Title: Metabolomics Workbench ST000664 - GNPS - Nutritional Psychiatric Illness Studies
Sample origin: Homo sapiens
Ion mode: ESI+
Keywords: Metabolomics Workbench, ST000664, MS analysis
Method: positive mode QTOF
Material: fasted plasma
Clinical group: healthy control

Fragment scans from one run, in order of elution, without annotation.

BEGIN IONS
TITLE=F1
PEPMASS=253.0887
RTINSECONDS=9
195.0357 100
116.9677 73
59.0622 38
253.0877 9
134.9782 6
88.9376 3
114.9542 3
END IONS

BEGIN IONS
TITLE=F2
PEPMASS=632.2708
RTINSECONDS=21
615.2083 100
315.1141 17
425.1092 14
299.0839 12
514.1840 11
299.1209 8
300.1251 8
273.1075 6
513.1824 6
614.2029 6
END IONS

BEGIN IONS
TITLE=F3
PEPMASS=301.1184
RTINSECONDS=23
136.9402 100
218.9429 36
255.1130 18
301.1190 14
241.0088 8
120.9658 7
202.9693 5
283.1054 5
227.1164 4
241.0975 3
END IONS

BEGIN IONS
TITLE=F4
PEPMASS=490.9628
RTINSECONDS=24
112.8953 100
294.8755 80
268.8287 78
268.9988 71
186.9920 59
114.8932 59
244.9531 57
310.8497 52
490.9562 46
228.9848 46
END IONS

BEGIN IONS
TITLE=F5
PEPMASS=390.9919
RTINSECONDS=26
226.9869 100
390.9920 41
292.8741 40
331.0464 24
112.8951 24
309.0465 13
211.0134 10
136.9441 8
308.9998 8
227.0441 8
END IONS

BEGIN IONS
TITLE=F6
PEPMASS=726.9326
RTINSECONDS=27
726.9269 100
628.8292 94
300.9548 68
562.9302 66
382.9603 62
546.9803 61
546.9437 44
464.9456 44
218.9432 36
562.9114 34
END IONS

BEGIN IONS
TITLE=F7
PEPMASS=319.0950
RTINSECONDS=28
319.0954 100
138.9377 20
274.9078 18
160.9021 14
136.9400 13
220.9402 11
176.9268 6
220.9677 6
218.9429 6
176.8748 5
END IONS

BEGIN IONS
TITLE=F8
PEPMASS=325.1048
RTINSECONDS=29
325.1062 100
160.8993 36
243.0178 29
226.9841 14
265.1831 6
236.9825 6
59.0612 6
135.0796 3
243.0742 2
END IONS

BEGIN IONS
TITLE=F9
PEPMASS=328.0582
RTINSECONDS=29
328.0558 100
311.1882 74
237.1099 42
209.1180 37
275.1907 21
85.0301 17
293.1797 17
265.1682 14
75.0251 9
175.1497 6
END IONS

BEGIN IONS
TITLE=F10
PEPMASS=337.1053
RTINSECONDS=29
254.9763 100
279.0928 89
254.9161 35
255.0934 26
239.0010 25
176.8750 24
59.0654 23
96.9239 20
201.0409 19
255.0645 17
END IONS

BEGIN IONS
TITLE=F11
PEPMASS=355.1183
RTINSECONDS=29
355.1223 100
294.9278 33
272.9442 26
247.0938 21
294.9441 18
310.8757 12
309.0114 12
165.0617 12
87.0461 8
132.0645 8
END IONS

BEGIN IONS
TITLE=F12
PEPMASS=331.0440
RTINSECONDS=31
331.0402 100
287.0550 35
269.0473 24
225.0486 20
270.9445 20
251.0363 18
207.0423 16
225.0673 14
278.2208 12
271.0273 10
END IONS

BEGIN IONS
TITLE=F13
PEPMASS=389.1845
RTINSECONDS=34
195.0361 100
389.1858 49
105.0709 31
116.9689 27
371.0525 21
106.0742 16
107.0755 5
152.9903 3
122.0699 3
134.9829 3
END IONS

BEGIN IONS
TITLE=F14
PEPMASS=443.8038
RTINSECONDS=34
399.1620 100
399.1788 31
400.1826 23
383.9617 23
383.9774 23
253.9695 18
234.1734 18
401.9675 15
371.1449 15
355.1175 11
END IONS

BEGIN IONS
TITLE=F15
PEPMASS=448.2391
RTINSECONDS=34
448.2395 100
297.1311 43
431.2080 41
133.0651 37
387.1823 22
59.0612 18
105.0713 11
279.1241 10
195.0313 7
267.1235 7
END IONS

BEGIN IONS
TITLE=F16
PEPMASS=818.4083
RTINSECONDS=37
415.2103 100
432.2367 47
387.1785 26
818.4084 18
404.2055 13
119.0851 11
281.1372 6
135.0796 3
267.1217 2
END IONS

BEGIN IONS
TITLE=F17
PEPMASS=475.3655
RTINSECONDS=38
59.0625 100
475.3619 80
376.2611 63
60.0651 15
100.1139 7
363.1642 3
458.3304 3
416.2006 3
412.3285 3
293.1909 3
END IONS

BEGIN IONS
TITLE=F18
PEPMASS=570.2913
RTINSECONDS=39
195.0361 100
116.9688 11
156.1136 10
177.1163 5
535.4046 4
568.4413 3
553.3932 3
535.4180 3
133.0865 3
517.3880 3
END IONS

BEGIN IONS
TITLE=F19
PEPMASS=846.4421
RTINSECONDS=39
415.2103 100
432.2372 43
846.4398 17
119.0857 12
281.1384 8
135.0801 4
397.1985 2
END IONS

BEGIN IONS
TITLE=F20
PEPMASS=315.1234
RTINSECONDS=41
149.0583 100
105.0352 19
255.1127 10
256.9578 5
254.9718 5
77.0412 4
END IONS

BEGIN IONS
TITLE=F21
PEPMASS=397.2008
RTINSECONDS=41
397.1974 100
119.0849 99
380.2141 8
150.0264 8
145.1021 6
277.0209 6
263.1265 6
163.1170 6
176.1258 5
176.1373 5
END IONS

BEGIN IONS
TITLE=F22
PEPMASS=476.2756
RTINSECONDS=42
476.2707 100
415.2094 26
119.0848 17
59.0630 15
377.2631 10
135.0823 5
281.1297 4
376.2525 4
459.2082 3
441.3324 3
END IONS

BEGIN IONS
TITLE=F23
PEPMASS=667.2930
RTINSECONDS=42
473.2625 100
253.0875 18
195.0354 10
59.0629 8
667.3004 2
END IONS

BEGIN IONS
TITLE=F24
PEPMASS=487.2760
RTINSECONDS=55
487.2789 100
59.0632 22
427.0130 10
469.3303 7
434.3721 7
470.2170 6
452.3502 4
232.9847 3
478.8444 3
427.2144 3
END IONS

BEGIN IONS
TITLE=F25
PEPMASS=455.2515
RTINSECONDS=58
455.2540 100
59.0631 30
438.3376 5
402.3090 4
420.3134 2
335.1959 2
395.2117 2
195.0350 2
401.3402 2
438.2192 2
END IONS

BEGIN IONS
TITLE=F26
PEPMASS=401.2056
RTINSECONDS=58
401.2009 100
59.0629 76
289.0690 5
296.9581 5
240.1326 5
344.1469 3
340.9881 3
300.1543 2
340.9530 2
345.1362 2
END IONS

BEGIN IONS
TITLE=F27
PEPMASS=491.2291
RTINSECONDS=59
491.2303 100
59.0630 27
473.3637 9
455.3483 5
195.0350 4
368.9216 3
409.1328 2
133.1002 2
403.3497 2
387.0022 2
END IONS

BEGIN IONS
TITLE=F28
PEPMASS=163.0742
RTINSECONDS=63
105.0349 100
77.0398 34
89.0664 13
122.0676 10
53.0413 6
102.9684 5
119.0505 3
END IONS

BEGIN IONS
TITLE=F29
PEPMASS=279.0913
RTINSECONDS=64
279.0914 100
98.9756 47
201.0461 44
149.0234 39
158.9962 38
159.0326 8
219.0548 8
219.0183 6
173.0520 5
177.0069 5
END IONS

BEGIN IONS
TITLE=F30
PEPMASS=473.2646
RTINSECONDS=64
473.2607 100
59.0630 29
195.0329 3
455.3574 2
279.0987 1
END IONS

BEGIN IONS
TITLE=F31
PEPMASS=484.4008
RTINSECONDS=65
431.3504 100
467.3704 85
403.3539 76
449.3596 69
413.3400 50
389.3400 12
263.1267 10
397.2025 10
327.1994 10
395.3324 9
END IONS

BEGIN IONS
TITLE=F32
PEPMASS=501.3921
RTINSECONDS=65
501.3882 100
483.3813 24
419.1815 23
59.0646 9
360.2583 9
466.3648 8
299.2053 7
448.3737 6
465.3903 5
448.3455 5
END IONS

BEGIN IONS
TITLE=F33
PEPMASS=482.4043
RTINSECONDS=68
482.3999 100
447.3465 86
465.3576 65
429.3347 59
283.1750 59
411.3234 21
401.3416 18
279.2276 15
133.0880 11
383.3304 10
END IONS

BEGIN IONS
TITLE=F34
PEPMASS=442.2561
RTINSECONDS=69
263.1286 100
397.1973 68
442.2556 33
425.2841 18
119.0864 13
327.2849 11
239.1527 6
388.3268 6
425.3361 5
59.0604 5
END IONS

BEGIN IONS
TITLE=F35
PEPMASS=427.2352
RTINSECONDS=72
59.0625 100
59.0678 45
344.9863 31
100.1139 11
END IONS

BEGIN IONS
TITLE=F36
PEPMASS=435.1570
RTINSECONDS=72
435.1555 100
305.1350 56
193.0122 31
323.1412 19
314.9858 7
389.3488 5
417.3363 4
195.0447 4
120.0916 3
211.0269 3
END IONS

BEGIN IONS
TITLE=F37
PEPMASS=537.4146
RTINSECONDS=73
537.4133 100
519.4008 59
502.3962 48
520.4152 38
501.3882 35
477.2946 26
520.2333 24
519.4257 20
403.3590 18
343.2557 17
END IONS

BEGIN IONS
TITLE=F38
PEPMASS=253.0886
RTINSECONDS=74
195.0350 100
116.9681 86
59.0629 39
134.9772 9
253.0887 9
114.9554 3
152.9883 3
88.9355 2
END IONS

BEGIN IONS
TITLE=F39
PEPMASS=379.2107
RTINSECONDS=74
258.9580 100
149.0191 89
214.9515 65
343.2513 26
280.1070 23
196.9449 15
256.9502 11
214.9613 10
195.0372 10
297.2595 9
END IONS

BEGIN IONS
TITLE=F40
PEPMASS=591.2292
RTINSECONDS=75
195.0361 100
116.9681 12
532.2646 11
531.3360 9
59.0636 3
513.3331 3
397.3068 3
104.1051 2
534.0657 2
END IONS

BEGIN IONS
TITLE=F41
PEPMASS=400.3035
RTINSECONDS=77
383.2763 100
271.1522 89
400.3030 78
165.0888 13
121.0645 13
303.2883 11
233.1896 9
209.1139 8
147.0807 8
119.0836 6
END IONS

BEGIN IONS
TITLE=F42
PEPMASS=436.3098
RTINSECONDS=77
436.3062 100
401.2950 77
193.0152 51
419.3024 46
306.1428 34
427.7913 34
305.1419 24
373.3074 24
419.3403 16
121.0646 15
END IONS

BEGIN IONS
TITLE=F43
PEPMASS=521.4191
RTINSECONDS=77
184.0727 100
185.0753 28
503.3300 13
125.0001 5
86.0978 3
104.1073 3
519.6835 2
521.4129 2
END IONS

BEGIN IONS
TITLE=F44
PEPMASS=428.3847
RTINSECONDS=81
428.3850 100
59.0641 40
411.2225 30
133.0627 15
411.3063 13
411.1832 13
277.1413 7
59.0732 6
263.1260 3
149.0989 3
END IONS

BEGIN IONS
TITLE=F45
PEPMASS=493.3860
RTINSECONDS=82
475.3736 100
476.3078 88
493.3821 62
364.1719 54
420.2408 40
457.3643 25
439.3463 21
429.3654 18
195.0414 17
251.0417 11
END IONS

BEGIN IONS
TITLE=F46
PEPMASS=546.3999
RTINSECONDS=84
546.3957 100
529.3694 37
184.0727 11
403.2324 8
291.2312 7
528.3290 5
247.2043 4
133.0871 3
185.0784 3
89.0614 2
END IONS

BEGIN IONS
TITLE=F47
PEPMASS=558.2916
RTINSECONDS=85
558.2860 100
499.2158 24
502.2575 11
523.4351 7
541.4385 7
104.1079 6
505.4214 5
319.1947 5
462.9850 2
455.1966 2
END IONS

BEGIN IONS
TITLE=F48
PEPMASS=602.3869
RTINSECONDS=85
544.3351 100
184.0731 11
602.3891 7
526.3235 7
104.1071 4
479.1868 3
542.3117 3
END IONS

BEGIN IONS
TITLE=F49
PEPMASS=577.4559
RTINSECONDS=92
577.4542 100
195.0341 33
59.0638 17
559.3682 17
497.4153 15
517.3497 14
517.1884 9
492.3675 7
431.3285 6
560.4678 6
END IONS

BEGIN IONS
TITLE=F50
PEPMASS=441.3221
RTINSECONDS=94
441.3183 100
59.0621 64
315.1793 44
165.0879 17
406.3418 17
133.0845 14
364.1945 14
364.2055 14
121.0648 10
321.1707 9
END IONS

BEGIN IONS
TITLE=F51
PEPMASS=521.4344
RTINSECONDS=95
184.0732 100
195.0353 63
503.3320 53
503.4055 35
185.0766 25
104.1083 20
485.4029 16
391.3552 15
461.1853 13
116.9666 9
END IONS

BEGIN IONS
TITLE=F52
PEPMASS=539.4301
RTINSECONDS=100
521.4175 100
503.4082 44
539.4301 39
391.3537 20
522.4209 15
504.4095 14
405.3670 8
486.3972 7
293.2503 7
485.3861 6
END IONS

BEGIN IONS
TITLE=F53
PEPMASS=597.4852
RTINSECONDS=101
59.0629 100
535.2839 63
104.1078 33
498.3431 23
534.2794 21
579.4675 18
497.3390 17
162.9463 16
579.5000 15
535.3142 13
END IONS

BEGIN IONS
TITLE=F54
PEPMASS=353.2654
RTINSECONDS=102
293.1808 100
232.9831 17
293.0049 14
311.1833 13
148.8908 5
311.2003 5
294.1811 4
233.9879 3
146.8728 3
292.2405 3
END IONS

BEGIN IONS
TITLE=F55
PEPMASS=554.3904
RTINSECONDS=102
496.3401 100
184.0734 15
554.3906 11
478.3304 8
104.1076 4
END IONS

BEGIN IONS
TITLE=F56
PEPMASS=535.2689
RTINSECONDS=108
535.2742 100
59.0629 19
255.1573 6
476.2234 5
477.2022 5
479.2555 4
414.9490 4
195.0340 3
104.1075 3
481.3850 3
END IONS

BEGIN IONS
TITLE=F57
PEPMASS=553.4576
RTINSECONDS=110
553.4515 100
59.0629 24
536.3992 14
238.1723 6
535.2932 5
493.2481 5
221.1501 4
493.1334 2
177.1539 2
121.1032 2
END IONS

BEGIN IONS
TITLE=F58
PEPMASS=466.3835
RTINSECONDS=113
431.3545 100
413.3388 88
466.3806 64
449.3530 58
389.3356 58
403.3544 52
449.3702 45
279.2281 18
395.3323 14
109.1048 12
END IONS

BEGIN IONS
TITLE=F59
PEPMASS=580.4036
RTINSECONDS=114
522.3539 100
580.4017 15
184.0727 12
504.3466 6
104.1080 2
END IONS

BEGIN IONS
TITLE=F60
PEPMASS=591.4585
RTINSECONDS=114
591.4517 100
533.3470 77
573.4486 22
59.0631 14
427.0070 13
555.4562 9
279.2354 8
494.4391 8
195.0335 7
556.4412 7
END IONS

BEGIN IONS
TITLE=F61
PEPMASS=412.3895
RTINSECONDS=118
412.3881 100
59.0628 80
217.0166 78
218.0214 76
395.3148 12
100.1115 12
293.0035 7
149.0240 6
395.2232 6
232.9891 5
END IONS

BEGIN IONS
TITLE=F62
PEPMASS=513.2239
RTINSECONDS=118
513.2223 100
319.1937 16
232.9831 15
195.0364 7
496.4068 5
250.9927 4
478.3950 3
461.9536 2
442.3751 2
148.8884 2
END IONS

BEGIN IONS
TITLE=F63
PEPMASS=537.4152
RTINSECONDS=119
477.1809 100
520.4067 13
502.3890 8
478.1928 7
495.1981 5
417.1351 5
195.0333 5
484.3794 5
405.3659 4
319.2007 4
END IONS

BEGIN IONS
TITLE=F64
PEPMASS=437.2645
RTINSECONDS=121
319.1960 100
59.0632 29
337.2083 13
420.3252 11
195.0378 8
377.2428 6
379.2242 4
377.1665 4
378.2391 4
420.3078 3
END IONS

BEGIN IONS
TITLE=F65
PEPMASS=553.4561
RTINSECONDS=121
553.4550 100
493.3251 33
59.0637 25
473.2863 21
195.0425 16
493.1835 16
473.2589 9
119.0892 5
59.0709 4
461.3422 3
END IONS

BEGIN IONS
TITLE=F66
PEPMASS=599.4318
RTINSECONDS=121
319.1939 100
337.2034 14
59.0625 14
582.4559 5
581.5009 2
END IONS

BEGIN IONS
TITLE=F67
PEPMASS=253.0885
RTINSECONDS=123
195.0362 100
116.9682 63
59.0625 43
253.0882 10
134.9793 6
152.9888 3
114.9520 2
88.9375 2
END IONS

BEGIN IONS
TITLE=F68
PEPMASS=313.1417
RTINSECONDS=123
149.0217 100
91.0543 85
205.0851 32
313.1434 30
295.2809 11
65.0415 4
59.0606 4
295.2287 3
65.0364 3
END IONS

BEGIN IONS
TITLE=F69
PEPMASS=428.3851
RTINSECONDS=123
411.3317 100
428.3878 65
59.0625 50
271.1553 20
375.3304 18
393.3416 16
121.0675 9
238.1516 9
411.3035 8
165.0959 8
END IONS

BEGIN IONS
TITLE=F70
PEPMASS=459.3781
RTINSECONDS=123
459.3773 100
59.0634 28
442.3152 10
237.0884 4
59.0836 4
195.0378 3
401.1934 3
316.1898 2
END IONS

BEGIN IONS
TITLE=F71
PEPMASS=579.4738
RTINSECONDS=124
579.4769 100
59.0633 16
561.4756 14
561.5016 7
519.0870 7
355.2148 6
561.3661 6
519.3347 6
195.0311 5
516.3205 4
END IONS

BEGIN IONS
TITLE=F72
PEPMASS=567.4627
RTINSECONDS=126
59.0633 100
549.4614 32
447.2851 19
507.3564 19
447.2688 16
532.4310 15
429.3210 14
532.4003 13
507.2865 12
532.4566 10
END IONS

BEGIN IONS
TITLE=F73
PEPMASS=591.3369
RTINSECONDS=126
591.3429 100
59.0633 15
533.3538 7
574.4598 5
533.3707 4
531.1694 3
531.3466 3
533.3301 3
443.1775 3
556.4466 2
END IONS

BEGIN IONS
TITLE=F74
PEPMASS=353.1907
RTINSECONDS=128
353.1866 100
336.2976 47
293.0057 13
232.9833 12
83.0513 12
148.8919 5
147.0799 4
81.0727 4
147.1155 4
138.1396 4
END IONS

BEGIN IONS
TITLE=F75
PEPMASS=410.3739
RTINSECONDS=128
410.3714 100
59.0633 49
149.0227 15
393.2317 7
393.3107 3
167.0347 2
261.1448 1
279.1585 1
217.0148 1
END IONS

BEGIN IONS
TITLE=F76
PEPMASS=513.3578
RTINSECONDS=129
513.3614 100
184.0723 13
186.0763 10
495.3522 10
496.4052 6
478.4021 6
185.0772 5
104.1102 5
289.1457 4
327.1981 3
END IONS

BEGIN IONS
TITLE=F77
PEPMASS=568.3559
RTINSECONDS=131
568.3566 100
510.3553 70
184.0727 59
59.0629 22
533.4491 9
374.3095 8
509.1784 5
492.3342 4
60.0634 4
508.3424 4
END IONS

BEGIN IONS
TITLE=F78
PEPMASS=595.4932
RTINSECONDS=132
577.4799 100
595.4887 57
559.4681 51
560.4781 17
435.3480 15
405.3735 14
535.3623 13
541.4625 10
391.3556 10
375.3601 9
END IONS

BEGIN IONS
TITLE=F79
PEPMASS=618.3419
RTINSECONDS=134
618.3374 100
531.2727 23
88.0772 8
119.0865 7
397.2036 5
263.1290 4
411.1733 3
307.1167 2
133.0652 2
237.1604 1
END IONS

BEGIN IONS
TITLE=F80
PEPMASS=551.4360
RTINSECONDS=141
551.4340 100
295.1925 82
534.2863 43
313.2039 22
119.0858 13
59.0630 7
120.0908 5
357.2921 4
238.1638 4
414.1970 4
END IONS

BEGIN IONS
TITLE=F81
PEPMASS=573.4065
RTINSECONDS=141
573.4124 100
513.3184 13
453.1702 11
317.1855 8
195.0377 8
453.1922 8
555.4427 6
513.2101 4
471.2061 3
532.1628 3
END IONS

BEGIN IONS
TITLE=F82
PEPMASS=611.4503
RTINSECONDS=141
295.1941 100
551.4301 93
611.4485 31
313.2062 23
355.2150 15
576.4691 15
594.4792 14
558.4753 5
279.2322 4
280.2370 3
END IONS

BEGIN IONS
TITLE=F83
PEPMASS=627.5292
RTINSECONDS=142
627.5273 100
59.0628 19
371.2529 5
610.2206 4
610.4753 4
97.0775 4
569.4224 4
355.2778 3
610.4438 2
592.4612 2
END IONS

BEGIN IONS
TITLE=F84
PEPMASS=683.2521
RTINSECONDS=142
427.0095 100
683.2514 76
445.0191 18
324.9054 9
623.4528 5
623.3429 4
146.8724 3
232.9806 3
END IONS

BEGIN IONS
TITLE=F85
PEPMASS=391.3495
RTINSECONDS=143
391.3520 100
149.0225 57
59.0632 48
195.0362 10
279.1593 8
167.0349 8
197.0341 6
177.0888 5
279.2343 4
116.9665 4
END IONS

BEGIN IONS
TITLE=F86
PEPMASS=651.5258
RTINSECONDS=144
651.5287 100
184.0728 62
59.0634 14
185.0741 13
395.0740 9
607.3790 8
489.2217 8
457.3170 6
593.4747 6
547.2800 5
END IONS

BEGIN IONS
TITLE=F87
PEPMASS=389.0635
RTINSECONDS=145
195.0359 100
116.9679 30
371.0546 20
389.0656 7
134.9780 4
END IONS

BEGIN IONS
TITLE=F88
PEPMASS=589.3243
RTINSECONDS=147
589.3250 100
59.0633 13
395.0724 2
531.2711 1
587.4337 1
587.5026 1
END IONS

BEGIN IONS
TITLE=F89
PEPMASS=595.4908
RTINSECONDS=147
577.4788 100
595.4867 60
559.4716 55
560.4731 32
435.3453 22
401.1928 14
391.3573 14
405.3732 11
375.3711 9
535.1880 8
END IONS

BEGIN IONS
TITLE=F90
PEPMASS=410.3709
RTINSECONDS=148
410.3716 100
149.0239 96
59.0620 56
393.2211 23
261.1468 18
279.1530 15
167.0313 12
217.0269 11
393.3309 8
282.1692 7
END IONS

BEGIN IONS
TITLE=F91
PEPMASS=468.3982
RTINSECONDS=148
433.3664 100
415.3567 92
451.3687 53
283.1786 47
405.3658 38
468.4026 30
397.3586 17
133.0860 15
391.3457 11
389.3412 9
END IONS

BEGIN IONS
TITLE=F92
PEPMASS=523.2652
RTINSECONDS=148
523.2668 100
403.2084 26
463.2103 22
469.4057 10
403.2286 10
59.0626 9
487.4019 7
505.4245 6
506.3589 6
184.0720 5
END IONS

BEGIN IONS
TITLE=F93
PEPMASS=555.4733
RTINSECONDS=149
497.2798 100
372.1047 58
59.0636 56
356.0750 33
497.2546 29
281.0442 25
371.0956 25
497.3418 19
538.3520 15
355.0683 12
END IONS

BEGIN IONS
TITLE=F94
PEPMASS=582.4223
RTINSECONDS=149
524.3696 100
184.0735 11
582.4226 11
506.3584 7
104.1077 3
END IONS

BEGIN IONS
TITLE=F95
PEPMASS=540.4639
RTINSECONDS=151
327.2004 100
523.4216 27
133.0859 25
89.0606 13
177.1122 12
505.4236 10
283.1736 4
221.1378 3
239.1473 3
487.4092 2
END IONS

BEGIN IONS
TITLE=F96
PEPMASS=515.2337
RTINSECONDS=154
515.2388 100
232.9832 26
250.9917 5
321.2098 3
148.8879 2
395.1226 2
498.4256 2
146.8730 2
434.4144 2
265.1777 1
END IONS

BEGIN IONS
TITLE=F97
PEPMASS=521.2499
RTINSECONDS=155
238.9994 100
521.2576 60
327.2281 35
217.0185 34
504.4200 12
195.0338 11
503.4140 10
403.2091 6
279.2324 5
391.3519 5
END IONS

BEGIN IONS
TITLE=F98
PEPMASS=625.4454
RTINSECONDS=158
625.4467 100
617.4692 5
104.1089 5
195.0332 3
59.0620 3
565.2336 2
565.3344 2
563.3151 2
526.3718 2
371.2173 2
END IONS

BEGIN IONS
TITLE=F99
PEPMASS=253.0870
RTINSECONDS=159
195.0365 100
116.9687 65
59.0633 38
134.9790 7
88.9377 3
114.9513 3
152.9892 2
END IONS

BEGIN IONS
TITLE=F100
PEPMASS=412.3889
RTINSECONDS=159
412.3871 100
59.0628 61
217.0150 28
218.0171 20
353.2716 10
352.0317 8
151.0319 5
395.3791 3
395.3960 3
149.0213 3
END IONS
